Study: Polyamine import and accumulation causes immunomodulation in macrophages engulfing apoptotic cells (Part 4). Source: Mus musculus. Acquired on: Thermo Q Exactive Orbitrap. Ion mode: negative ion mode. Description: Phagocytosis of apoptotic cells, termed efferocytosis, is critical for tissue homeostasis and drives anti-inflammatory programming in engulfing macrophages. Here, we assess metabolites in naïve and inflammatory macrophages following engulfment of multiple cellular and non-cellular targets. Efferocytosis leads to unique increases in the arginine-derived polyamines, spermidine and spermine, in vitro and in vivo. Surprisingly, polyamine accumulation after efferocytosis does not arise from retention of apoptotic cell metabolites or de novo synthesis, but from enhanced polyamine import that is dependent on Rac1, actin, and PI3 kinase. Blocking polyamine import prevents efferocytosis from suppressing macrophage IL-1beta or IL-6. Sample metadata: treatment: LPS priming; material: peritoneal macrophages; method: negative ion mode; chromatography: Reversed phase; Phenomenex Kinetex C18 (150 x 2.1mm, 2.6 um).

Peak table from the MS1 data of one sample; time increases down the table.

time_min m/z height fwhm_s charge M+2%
3.75 208.934 4.8e4 2 - -
3.75 174.886 4.7e4 3 - -
3.75 164.082 4.4e4 2 - -
3.75 93.044 4.2e4 21 - -
3.75 804.575 3.8e4 2 - -
3.75 365.218 3.1e4 1 - -
3.75 832.606 1.8e4 2 - -
3.76 102.955 1.6e5 1 - -
3.76 818.591 1.1e5 3 1 -
3.76 79.029 9.1e4 76 - -
3.76 554.346 7.8e4 3 1 -
3.76 844.607 5.8e4 2 1 -
3.76 788.545 5.4e4 3 - -
3.76 134.046 4.7e4 9 - -
3.76 846.621 4.7e4 3 1 -
3.76 104.952 4.2e4 2 - -
3.76 209.004 1.5e5 1 - -
3.76 247.843 1.5e5 1 - -
3.76 220.959 1.3e5 2 - -
3.76 100.932 1.3e5 1 - -
3.76 149.993 1.1e5 2 - -
3.76 144.040 1.1e5 4 - -
3.76 122.071 9.8e4 2 - -
3.76 182.954 9.7e4 1 - -
3.76 239.969 9.0e4 2 - -
3.76 155.962 8.6e4 1 - -
3.76 187.009 8.1e4 1 - -
3.76 139.896 7.5e4 1 - -
3.76 138.859 7.0e4 1 - -
3.76 174.933 6.9e4 1 - -
3.76 156.943 6.9e4 2 - -
3.76 110.999 5.9e4 2 - -
3.76 148.905 5.2e4 1 - -
3.76 241.968 4.7e4 1 - -
3.76 153.991 4.3e4 3 - -
3.77 169.876 1.6e5 1 - -
3.77 227.793 1.5e5 1 - -
3.77 207.864 1.5e5 2 - -
3.77 130.930 1.4e5 3 - -
3.77 146.907 1.4e5 1 - -
3.77 192.958 1.4e5 1 - -
3.77 103.955 1.3e5 2 - -
3.77 105.953 1.1e5 2 - -
3.77 220.995 1.0e5 1 - -
3.77 173.955 8.0e4 2 - -
3.77 89.940 7.3e4 2 - -
3.77 210.930 7.1e4 2 - -
3.77 168.988 1.5e4 2 - -
3.78 174.953 1.6e5 2 - -
3.78 201.892 1.2e5 1 - -
3.78 206.959 1.0e5 3 - -
3.78 119.923 8.0e4 1 - -
3.78 242.176 5.8e4 1 - -
3.78 98.954 5.5e4 2 - -
3.78 208.957 4.9e4 2 - -
3.78 112.936 3.3e4 2 - -
3.78 277.874 1.6e5 2 - -
3.78 149.904 1.0e5 2 - -
3.78 156.996 1.0e5 3 - -
3.78 320.880 8.6e4 1 - -
3.78 124.965 4.8e4 1 - -
3.78 151.902 4.8e4 2 - -
3.78 142.978 3.0e4 4 - -
3.78 144.974 2.3e4 2 - -
3.79 240.907 1.4e5 2 - -
3.79 354.851 9.0e4 5 1 90
3.79 199.896 8.0e4 4 - -
3.79 164.888 8.0e4 2 - -
3.79 318.884 7.4e4 1 - -
3.79 294.895 6.7e4 2 - -
3.79 165.018 6.2e4 10 - -
3.79 239.911 5.7e4 3 - -
3.79 316.889 5.2e4 3 - -
3.79 161.888 4.7e4 2 - -
3.79 382.550 4.4e4 2 - -
3.79 293.899 3.7e4 2 - -
3.79 196.885 3.7e4 2 - -
3.79 376.855 3.6e4 2 - -
3.79 372.862 3.1e4 2 - -
3.79 346.055 3.0e4 5 - -
3.79 166.890 2.9e4 2 - -
3.79 374.858 2.8e4 5 - -
3.79 163.888 2.7e4 2 - -
3.79 177.948 2.1e4 3 - -
3.79 301.907 1.9e4 2 - -
3.79 290.903 1.5e5 2 - -
3.79 174.991 1.0e5 6 - -
3.79 197.901 6.9e4 5 - -
3.79 204.903 6.5e4 3 - -
3.79 237.915 3.2e4 2 - -
3.79 144.976 2.3e4 5 - -
3.79 99.970 2.2e4 7 - -
3.79 134.058 2.2e4 5 - -
3.80 164.894 1.6e5 7 - -
3.80 88.986 1.4e5 6 - -
3.80 103.002 8.3e4 10 - -
3.80 240.870 8.3e4 6 - -
3.80 171.138 5.3e4 5 - -
3.80 238.869 5.0e4 5 - -
3.80 156.000 4.5e4 22 - -
